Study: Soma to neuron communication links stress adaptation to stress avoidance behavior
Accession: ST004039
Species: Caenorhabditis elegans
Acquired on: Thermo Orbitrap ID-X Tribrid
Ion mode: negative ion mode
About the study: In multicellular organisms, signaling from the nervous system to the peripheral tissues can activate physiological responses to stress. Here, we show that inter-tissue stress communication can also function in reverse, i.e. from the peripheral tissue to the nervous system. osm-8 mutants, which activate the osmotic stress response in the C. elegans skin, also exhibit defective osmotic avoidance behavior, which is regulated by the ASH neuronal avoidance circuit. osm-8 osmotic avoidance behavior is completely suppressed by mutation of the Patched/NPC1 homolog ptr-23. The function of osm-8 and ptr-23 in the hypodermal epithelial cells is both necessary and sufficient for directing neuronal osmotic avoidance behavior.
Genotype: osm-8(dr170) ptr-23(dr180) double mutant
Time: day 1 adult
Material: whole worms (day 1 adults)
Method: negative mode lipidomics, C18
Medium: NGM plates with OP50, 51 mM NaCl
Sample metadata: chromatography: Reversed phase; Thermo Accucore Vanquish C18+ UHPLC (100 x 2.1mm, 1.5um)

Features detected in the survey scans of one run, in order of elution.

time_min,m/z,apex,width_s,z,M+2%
0.71,339.1810,6.9e4,42,-,-
0.71,251.0922,6.7e4,9,-,-
0.71,353.1370,6.0e4,8,-,-
0.71,300.1815,5.5e4,8,-,-
0.71,379.1531,5.1e4,7,-,-
0.73,296.0822,2.4e5,9,-,-
0.73,494.3345,1.6e5,6,-,-
0.73,356.1032,1.4e5,9,-,-
0.73,263.0925,5.5e4,15,-,-
0.73,293.1030,5.0e4,12,-,-
0.73,261.1706,4.6e4,21,-,-
0.76,303.0848,2.9e5,6,-,-
0.76,256.1553,1.5e5,10,-,-
0.76,267.1239,1.4e5,24,-,-
0.76,295.1184,1.4e5,13,-,-
0.76,307.0105,1.2e5,12,-,-
0.76,281.1031,9.1e4,26,-,-
0.76,275.1288,8.2e4,21,-,-
0.76,355.1396,6.7e4,17,-,-
0.76,291.1238,6.6e4,9,-,-
0.76,309.1343,5.7e4,21,-,-
0.76,298.9428,4.2e4,9,-,-
0.78,297.1343,2.9e5,16,-,-
0.78,346.1954,2.1e5,6,-,-
0.78,414.2132,1.9e5,8,-,-
0.78,324.1090,1.6e5,8,-,-
0.78,261.1342,1.1e5,19,-,-
0.78,485.1928,1.1e5,8,-,-
0.78,282.1710,9.7e4,13,-,-
0.78,334.1658,8.0e4,9,-,-
0.78,411.2022,4.8e4,15,-,-
0.78,259.0974,4.8e4,11,-,-
0.81,314.2336,1.0e5,11,-,-
0.81,319.1550,7.7e4,20,-,-
0.81,625.4296,5.3e4,6,-,-
0.81,340.2126,4.8e4,8,-,-
0.81,337.1655,4.7e4,18,-,-
0.83,263.1288,3.5e5,17,1,-
0.83,271.1914,3.5e5,9,1,-
0.83,281.1394,2.6e5,21,1,-
0.83,253.1444,2.5e5,20,-,-
0.83,331.2126,2.4e5,9,-,-
0.83,256.1917,2.4e5,11,-,-
0.83,274.0390,2.1e5,6,-,-
0.83,302.9849,2.1e5,6,-,-
0.83,397.1404,1.9e5,8,-,-
0.83,261.1131,1.7e5,18,-,-
0.83,255.1601,1.7e5,30,-,-
0.83,424.1757,1.5e5,6,-,-
0.83,267.1601,1.5e5,17,-,-
0.83,345.1916,1.4e5,38,-,-
0.83,265.1442,1.4e5,17,-,-
0.83,397.1566,1.2e5,15,-,-
0.83,339.1446,1.2e5,21,-,-
0.83,443.1457,8.6e4,8,-,-
0.83,421.1402,8.4e4,15,-,-
0.83,377.2553,7.1e4,11,-,-
0.83,305.1968,7.0e4,20,-,-
0.83,467.1822,6.7e4,13,-,-
0.83,307.1550,6.4e4,23,-,-
0.83,543.1981,6.0e4,6,-,-
0.83,381.1915,5.7e4,23,-,-
0.83,425.2178,4.2e4,11,-,-
0.86,269.1394,2.0e5,27,-,-
0.86,283.1550,1.8e5,30,-,-
0.86,259.0875,1.6e5,6,-,-
0.86,460.1360,1.4e5,8,-,-
0.86,251.1287,1.4e5,23,-,-
0.86,257.1757,1.3e5,30,-,-
0.86,329.1968,1.2e5,29,-,-
0.86,608.3661,1.1e5,6,-,-
0.86,365.1967,8.0e4,18,-,-
0.86,381.0292,6.0e4,17,-,-
0.86,380.0323,5.8e4,6,-,-
0.86,272.1220,5.5e4,12,-,-
0.86,673.4291,5.4e4,9,-,-
0.86,342.0551,5.3e4,9,-,-
0.86,485.2753,4.4e4,17,-,-
0.88,269.1757,1.9e5,32,-,-
0.88,285.1707,1.8e5,30,-,-
0.88,341.1603,1.6e5,21,-,-
0.88,271.1550,1.5e5,12,-,-
0.88,288.1969,1.3e5,8,-,-
0.88,325.1656,1.2e5,40,-,-
0.88,385.2593,1.2e5,29,-,-
0.88,506.2523,9.5e4,9,-,-
0.88,420.1662,9.2e4,11,-,-
0.88,375.2388,8.2e4,33,-,-
0.88,301.0056,6.2e4,14,-,-
0.88,335.1711,5.9e4,17,-,-
0.91,276.1968,1.7e5,8,-,-
0.91,285.0287,1.5e5,6,-,-
0.91,295.1914,9.5e4,27,-,-
0.91,317.0004,9.1e4,15,-,-
0.93,294.0695,3.5e5,9,1,-
0.93,311.0807,2.8e5,9,-,-
0.93,347.0572,1.9e5,8,-,-
0.93,826.5429,1.7e5,11,1,-
0.93,371.1016,1.3e5,9,-,-
0.93,457.1389,1.2e5,8,-,-
